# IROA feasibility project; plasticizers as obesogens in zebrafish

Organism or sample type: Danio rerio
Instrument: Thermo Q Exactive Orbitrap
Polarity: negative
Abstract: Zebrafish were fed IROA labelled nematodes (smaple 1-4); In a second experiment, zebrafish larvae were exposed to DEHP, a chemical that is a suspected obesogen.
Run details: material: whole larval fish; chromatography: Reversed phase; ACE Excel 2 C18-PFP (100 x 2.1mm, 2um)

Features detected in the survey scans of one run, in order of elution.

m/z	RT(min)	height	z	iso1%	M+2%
166.973	0.74	3.4e4	-	-	-
209.066	0.74	2.9e4	-	-	-
222.025	0.74	2.9e4	-	-	-
122.966	0.74	2.8e4	-	-	-
102.005	0.74	2.7e4	-	-	-
227.996	0.74	2.0e4	-	-	-
120.016	0.74	2.0e4	-	-	-
108.012	0.74	1.9e4	-	-	-
248.024	0.74	1.5e5	-	-	-
218.032	0.74	1.5e5	-	-	-
249.020	0.74	1.3e5	-	-	-
131.013	0.74	1.3e5	-	-	-
119.947	0.74	1.3e5	-	-	-
179.014	0.74	1.2e5	-	-	-
159.008	0.74	1.1e5	-	-	-
218.993	0.74	1.1e5	-	-	-
263.034	0.74	1.0e5	-	-	-
158.012	0.74	1.0e5	-	-	-
143.035	0.74	1.0e5	-	-	-
175.010	0.74	8.0e4	-	-	-
217.997	0.74	7.5e4	-	-	-
306.045	0.74	7.2e4	-	-	-
135.007	0.74	6.4e4	-	-	-
175.020	0.74	5.2e4	-	-	-
116.004	0.74	5.0e4	-	-	-
221.025	0.74	4.7e4	-	-	-
174.024	0.74	4.5e4	-	-	-
139.980	0.74	4.4e4	-	-	-
307.041	0.74	4.4e4	-	-	-
258.971	0.74	4.3e4	-	-	-
140.967	0.74	4.0e4	-	-	-
121.944	0.74	3.9e4	-	-	-
181.917	0.74	3.7e4	-	-	-
131.035	0.74	3.4e4	-	-	-
106.016	0.74	3.3e4	-	-	-
260.045	0.74	2.7e4	-	-	-
149.046	0.74	2.5e4	-	-	-
206.001	0.74	2.5e4	-	-	-
304.052	0.74	2.3e4	-	-	-
334.023	0.74	2.1e4	-	-	-
299.982	0.74	2.1e4	-	-	-
165.977	0.74	1.9e4	-	-	-
88.008	0.74	1.9e4	-	-	-
273.986	0.74	1.5e5	-	-	-
117.000	0.74	1.5e5	-	-	-
113.988	0.74	1.3e5	-	-	-
219.027	0.74	1.2e5	-	-	-
186.969	0.74	1.1e5	-	-	-
230.975	0.74	1.1e5	-	-	-
258.023	0.74	9.6e4	-	-	-
130.017	0.74	8.1e4	-	-	-
244.016	0.74	6.9e4	-	-	-
158.991	0.74	6.9e4	-	-	-
229.980	0.74	6.6e4	-	-	-
107.013	0.74	6.0e4	-	-	-
305.047	0.74	5.9e4	-	-	-
161.007	0.74	5.3e4	-	-	-
242.051	0.74	4.6e4	-	-	-
157.995	0.74	4.4e4	-	-	-
151.022	0.74	4.1e4	-	-	-
288.023	0.74	3.8e4	-	-	-
272.991	0.74	3.5e4	-	-	-
124.991	0.74	3.2e4	-	-	-
160.011	0.74	3.2e4	-	-	-
159.993	0.74	3.2e4	-	-	-
223.022	0.74	3.0e4	-	-	-
187.024	0.74	2.9e4	-	-	-
134.011	0.74	2.9e4	-	-	-
159.965	0.74	2.8e4	-	-	-
317.008	0.74	2.8e4	-	-	-
219.016	0.74	2.6e4	-	-	-
196.986	0.74	2.6e4	-	-	-
103.024	0.74	2.5e4	-	-	-
125.024	0.74	2.3e4	-	-	-
218.976	0.74	2.2e4	-	-	-
157.015	0.74	2.0e4	-	-	-
315.016	0.74	1.9e4	-	-	-
195.051	0.75	1.1e5	-	-	-
152.996	0.75	1.1e5	-	-	-
234.008	0.75	1.0e5	-	-	-
177.980	0.75	6.5e4	-	-	-
232.093	0.75	4.6e4	-	-	-
185.973	0.75	4.1e4	-	-	-
197.985	0.75	3.8e4	-	-	-
181.947	0.75	3.7e4	-	-	-
316.012	0.75	2.9e4	-	-	-
248.986	0.75	2.5e4	-	-	-
236.015	0.75	2.3e4	-	-	-
126.000	0.75	2.3e4	-	-	-
137.006	0.75	2.3e4	-	-	-
217.000	0.75	2.3e4	-	-	-
414.088	0.75	1.9e4	-	-	-
128.035	0.75	1.1e5	-	-	-
214.033	0.75	1.0e5	-	-	-
231.024	0.75	7.7e4	-	-	-
279.926	0.75	7.0e4	-	-	-
229.998	0.75	6.2e4	-	-	-
168.027	0.75	5.8e4	-	-	-
242.079	0.75	5.3e4	-	-	-
163.005	0.75	5.0e4	-	-	-
102.056	0.75	3.5e4	-	-	-
252.927	0.75	2.8e4	-	-	-
168.013	0.75	2.3e4	-	-	-
101.980	0.76	9.6e4	-	-	-
225.926	0.76	3.7e4	-	-	-
172.990	0.76	3.7e4	-	-	-
235.023	0.76	2.9e4	-	-	-
285.943	0.76	2.4e4	-	-	-
206.016	0.76	2.0e4	-	-	-
346.090	0.76	1.1e5	1	7	-
235.004	0.76	9.5e4	-	-	-
276.019	0.76	9.3e4	-	-	-
191.017	0.76	8.0e4	-	-	-
277.016	0.76	7.3e4	-	-	-
94.980	0.76	6.8e4	-	-	-
163.025	0.76	5.3e4	-	-	-
319.090	0.76	5.0e4	-	-	-
190.020	0.76	3.8e4	-	-	-
207.012	0.76	3.5e4	-	-	-
279.011	0.76	2.8e4	-	-	-
189.930	0.76	2.7e4	-	-	-
275.022	0.76	2.4e4	-	-	-
231.014	0.76	2.0e4	-	-	-
232.013	0.76	1.5e5	-	-	-
213.018	0.76	1.1e5	-	-	-
188.006	0.76	9.7e4	-	-	-
235.936	0.76	5.1e4	-	-	-
138.971	0.76	4.5e4	-	-	-
257.025	0.76	3.5e4	-	-	-
259.105	0.76	2.7e4	-	-	-
219.062	0.76	2.7e4	-	-	-
184.006	0.76	2.4e4	-	-	-
212.022	0.76	2.4e4	-	-	-
237.084	0.76	2.0e4	-	-	-
214.880	0.76	2.0e4	-	-	-
205.903	0.76	1.9e4	-	-	-
190.002	0.77	1.5e5	-	-	-
200.017	0.77	3.4e4	-	-	-
214.014	0.77	9.8e4	-	-	-
188.984	0.77	4.3e4	-	-	-
385.098	0.77	2.6e4	-	-	-
246.073	0.77	2.5e4	-	-	-
404.105	0.77	1.6e5	1	13	-
135.030	0.77	8.9e4	-	-	-
131.082	0.77	8.8e4	-	-	-
281.087	0.77	3.1e4	-	-	-
187.861	0.77	2.9e4	-	-	-
249.016	0.77	2.6e4	-	-	-
259.933	0.77	2.2e4	-	-	-
220.974	0.77	1.9e4	-	-	-
232.026	0.78	9.0e4	1	20	-
221.066	0.78	4.3e4	-	-	-
293.997	0.78	3.2e4	-	-	-
439.085	0.78	3.1e4	-	-	-
259.876	0.78	2.4e4	-	-	-
196.976	0.78	2.3e4	-	-	-
506.154	0.78	2.0e4	-	-	-
111.020	0.78	1.9e4	-	-	-
88.899	0.78	1.5e5	-	-	-
377.086	0.78	1.0e5	1	13	33
455.100	0.78	7.4e4	-	-	-
205.083	0.78	6.9e4	-	-	-
376.043	0.78	2.5e4	-	-	-
278.980	0.78	1.1e5	-	-	-
162.839	0.78	2.1e4	-	-	-
277.984	0.79	2.9e4	-	-	-
263.077	0.79	2.0e4	-	-	-
189.021	0.79	7.5e4	-	-	-
166.975	0.79	6.1e4	-	-	-
398.094	0.80	9.7e4	1	19	-
87.008	0.80	6.4e4	-	-	-
170.974	0.80	3.8e4	-	-	-
260.969	0.80	3.5e4	-	-	-
420.077	0.80	3.4e4	-	-	-
203.067	0.80	3.1e4	-	-	-
202.083	0.80	2.6e4	-	-	-
89.010	0.80	1.3e5	-	-	-
88.901	0.80	1.2e5	-	-	-
376.085	0.80	4.1e4	-	-	-
126.905	0.80	2.9e4	-	-	-
162.077	0.80	1.1e5	-	-	-
134.990	0.80	6.7e4	-	-	-
167.932	0.80	3.9e4	-	-	-
256.903	0.80	2.2e4	-	-	-
238.878	0.80	1.9e4	-	-	-
140.986	0.81	3.4e4	-	-	-
206.067	0.81	2.8e4	-	-	-
159.004	0.81	2.4e4	-	-	-
100.988	0.81	5.9e4	-	-	-
115.015	0.81	3.8e4	-	-	-
133.994	0.81	2.7e4	-	-	-
152.002	0.81	7.4e4	-	-	-
84.951	0.81	6.6e4	-	-	-
149.009	0.81	4.0e4	-	-	-
138.031	0.81	2.6e4	-	-	-
231.931	0.81	1.9e4	-	-	-
150.941	0.81	1.9e4	-	-	-
84.008	0.82	5.6e4	-	-	-
221.031	0.82	1.5e5	-	-	-
175.072	0.82	1.0e5	1	12	-
189.088	0.82	3.4e4	-	-	-
268.953	0.82	2.4e4	-	-	-
565.048	0.82	2.0e4	-	-	-
173.007	0.83	2.1e4	-	-	-
207.014	0.83	3.9e4	-	-	-
97.004	0.83	3.5e4	-	-	-
215.022	0.83	3.4e4	-	-	-
233.077	0.83	2.5e4	-	-	-
131.035	0.83	2.5e4	-	-	-
177.040	0.83	2.3e4	-	-	-
607.125	0.84	2.0e4	-	-	-
425.129	0.84	3.0e4	-	-	-
471.134	0.84	2.4e4	-	-	-
296.098	0.85	7.9e4	-	-	-
100.988	0.85	6.7e4	-	-	-
193.035	0.85	5.0e4	-	-	-
383.119	0.85	4.5e4	-	-	-
601.136	0.85	4.0e4	-	-	-
705.137	0.85	3.9e4	-	-	-
87.003	0.85	2.5e4	-	-	-
443.140	0.85	2.4e4	-	-	-
547.154	0.85	5.4e4	1	29	-
178.977	0.85	3.4e4	-	-	-
591.140	0.85	3.2e4	-	-	-
633.121	0.85	2.8e4	-	-	-
571.150	0.85	2.0e4	-	-	-
429.125	0.85	2.1e4	-	-	-
505.167	0.86	2.1e4	-	-	-
661.142	0.86	4.3e4	1	29	-
639.165	0.86	3.9e4	-	-	-
604.170	0.86	2.2e4	-	-	-
204.966	0.86	2.0e4	-	-	-
182.013	0.86	1.3e5	-	-	-
551.170	0.86	1.0e5	-	-	-
377.086	0.86	6.8e4	1	8	31
439.120	0.86	2.8e4	-	-	-
142.996	0.86	2.7e4	-	-	-
601.175	0.86	2.2e4	-	-	-
246.109	0.87	1.1e5	1	13	-
219.893	0.87	2.2e4	-	-	-
145.061	0.87	4.5e4	-	-	-
455.101	0.87	4.1e4	1	16	-
89.075	0.88	1.2e5	-	-	-
91.058	0.88	9.1e4	-	-	-
186.986	0.88	2.0e4	-	-	-
343.995	0.88	2.9e4	-	-	-
103.003	0.88	8.7e4	-	-	-
89.076	0.88	8.2e4	-	-	-
606.076	0.89	6.1e4	1	22	-
159.077	0.89	5.0e4	-	-	-
637.253	0.89	3.0e4	-	-	-
117.019	0.89	2.1e4	-	-	-
152.044	0.89	2.1e4	-	-	-
245.057	0.89	6.7e4	-	-	-
203.019	0.89	5.7e4	-	-	-
233.077	0.89	5.5e4	-	-	-
634.230	0.89	4.5e4	1	14	-
286.131	0.89	2.5e4	-	-	-
146.009	0.89	2.2e4	-	-	-
88.966	0.89	1.3e5	-	-	-
260.020	0.89	7.2e4	-	-	-
100.988	0.89	6.1e4	-	-	-
263.038	0.89	5.8e4	-	-	-
160.061	0.89	3.8e4	-	-	-
188.021	0.89	3.7e4	-	-	-
352.087	0.89	2.7e4	-	-	-
304.009	0.89	2.6e4	-	-	-
328.007	0.89	2.2e4	-	-	-
112.989	0.89	2.1e4	-	-	-
262.092	0.89	2.0e4	-	-	-
89.075	0.90	1.5e5	-	-	-
242.039	0.90	8.0e4	-	-	-
298.070	0.90	2.1e4	-	-	-
120.002	0.90	2.1e4	-	-	-
266.036	0.90	2.0e4	-	-	-
88.901	0.90	1.3e5	-	-	-
191.040	0.90	2.4e4	-	-	-
103.003	0.91	9.4e4	-	-	-
89.076	0.91	5.3e4	-	-	-
131.065	0.91	3.4e4	-	-	-
181.018	0.91	2.6e4	-	-	-
78.958	0.91	2.5e4	-	-	-
203.067	0.91	2.4e4	-	-	-
210.972	0.91	3.9e4	1	17	56
88.899	0.92	1.1e5	-	-	-
157.037	0.92	4.6e4	-	-	-
755.206	0.93	7.8e4	1	37	-
189.088	0.93	4.1e4	-	-	-
170.974	0.93	2.8e4	-	-	-
711.223	0.93	1.1e5	1	26	7
100.988	0.93	6.0e4	-	-	-
310.930	0.94	2.2e4	-	-	-
226.996	0.95	2.2e4	-	-	-
98.949	0.96	7.0e4	-	-	-
100.988	0.96	6.4e4	-	-	-
281.015	0.96	3.3e4	-	-	-
100.946	0.96	3.7e4	-	-	-
173.093	0.96	3.0e4	-	-	-
88.901	0.97	7.5e4	-	-	-
217.082	0.97	3.9e4	-	-	-
665.216	0.98	7.4e4	1	32	-
198.894	0.98	2.4e4	-	-	-
370.100	0.98	8.2e4	1	19	-
215.033	0.99	2.1e4	-	-	-
144.976	0.99	2.2e4	-	-	-
100.985	0.99	2.1e4	-	-	-
348.092	0.99	2.0e4	-	-	-
135.971	1.00	1.2e5	-	-	-
281.107	1.00	3.0e4	-	-	-
157.979	1.00	2.1e4	-	-	-
146.009	1.00	2.0e4	-	-	-
88.899	1.01	1.5e5	-	-	-
162.839	1.01	2.1e4	-	-	-
89.076	1.01	1.5e5	-	-	-
238.877	1.01	2.4e4	-	-	-
247.093	1.02	3.1e4	-	-	-
219.893	1.02	2.4e4	-	-	-
88.965	1.02	1.4e5	-	-	-
201.135	1.02	6.7e4	-	-	-
248.960	1.02	3.6e4	-	-	-
322.044	1.02	2.8e4	-	-	-
274.104	1.02	2.9e4	-	-	-
226.928	1.02	2.0e4	-	-	-
173.093	1.03	3.0e4	-	-	-
88.901	1.04	9.9e4	-	-	-
100.988	1.04	6.5e4	-	-	-
160.842	1.04	2.2e4	-	-	-
308.915	1.04	2.4e4	-	-	-
519.155	1.04	2.2e4	-	-	-
196.941	1.04	2.0e4	-	-	-
244.992	1.05	4.1e4	-	-	-
201.001	1.05	2.2e4	-	-	-
127.015	1.05	2.2e4	-	-	-
115.004	1.05	6.8e4	-	-	-
102.020	1.05	6.5e4	-	-	-
146.046	1.06	4.9e4	-	-	-
88.899	1.07	1.2e5	-	-	-
222.936	1.07	2.6e4	-	-	-
157.979	1.08	2.0e4	-	-	-
308.049	1.08	3.2e4	-	-	-
326.030	1.08	2.4e4	-	-	-
264.060	1.08	5.8e4	-	-	-
271.044	1.09	1.1e5	-	-	-
286.067	1.09	8.2e4	1	10	-
89.077	1.09	5.3e4	-	-	-
293.051	1.09	3.4e4	-	-	-
127.999	1.09	2.0e4	-	-	-
301.037	1.09	3.7e4	-	-	-
191.020	1.09	2.2e4	-	-	-
315.034	1.10	4.3e4	-	-	-
112.989	1.10	2.4e4	-	-	-
339.030	1.10	2.0e4	-	-	-
261.015	1.10	1.9e4	-	-	-
171.030	1.10	4.3e4	-	-	-
333.013	1.10	3.2e4	-	-	-
93.008	1.11	3.4e4	-	-	-
246.029	1.11	3.4e4	-	-	-
116.071	1.11	5.9e4	-	-	-
184.059	1.11	3.1e4	-	-	-
138.031	1.11	2.0e4	-	-	-
340.937	1.12	2.0e4	-	-	-
156.962	1.13	2.4e4	-	-	-
111.020	1.13	1.9e4	-	-	-
103.003	1.14	1.2e5	-	-	-
173.056	1.14	6.2e4	-	-	-
203.067	1.14	1.9e4	-	-	-
917.266	1.14	2.6e4	1	24	-
827.265	1.15	3.8e4	-	-	-
94.980	1.16	7.9e4	-	-	-
323.028	1.16	5.7e4	-	-	-
88.902	1.17	6.7e4	-	-	-
117.019	1.17	3.7e4	-	-	-
160.025	1.17	3.0e4	-	-	-
116.035	1.18	3.5e4	-	-	-
117.019	1.19	2.1e4	-	-	-
84.009	1.20	5.4e4	-	-	-
286.969	1.20	4.3e4	-	-	-
160.842	1.20	2.5e4	-	-	-
162.839	1.20	2.5e4	-	-	-
129.017	1.21	1.1e5	-	-	-
203.104	1.21	7.8e4	-	-	-
100.988	1.21	7.8e4	-	-	-
263.008	1.21	6.4e4	-	-	-
306.049	1.21	4.9e4	-	-	-
224.999	1.21	4.1e4	-	-	-
174.002	1.21	3.8e4	-	-	-
306.997	1.21	2.6e4	-	-	-
208.983	1.21	2.3e4	-	-	-
212.966	1.21	2.1e4	-	-	-
284.953	1.21	1.9e4	-	-	-
262.972	1.21	9.6e4	-	-	-
146.983	1.21	9.2e4	-	-	-
173.093	1.21	8.0e4	-	-	-
306.961	1.21	5.4e4	-	-	-
186.046	1.21	4.2e4	-	-	-
115.021	1.21	3.8e4	-	-	-
188.949	1.21	3.5e4	-	-	-
148.980	1.21	3.4e4	-	-	-
196.956	1.21	2.8e4	-	-	-
208.954	1.21	2.1e4	-	-	-
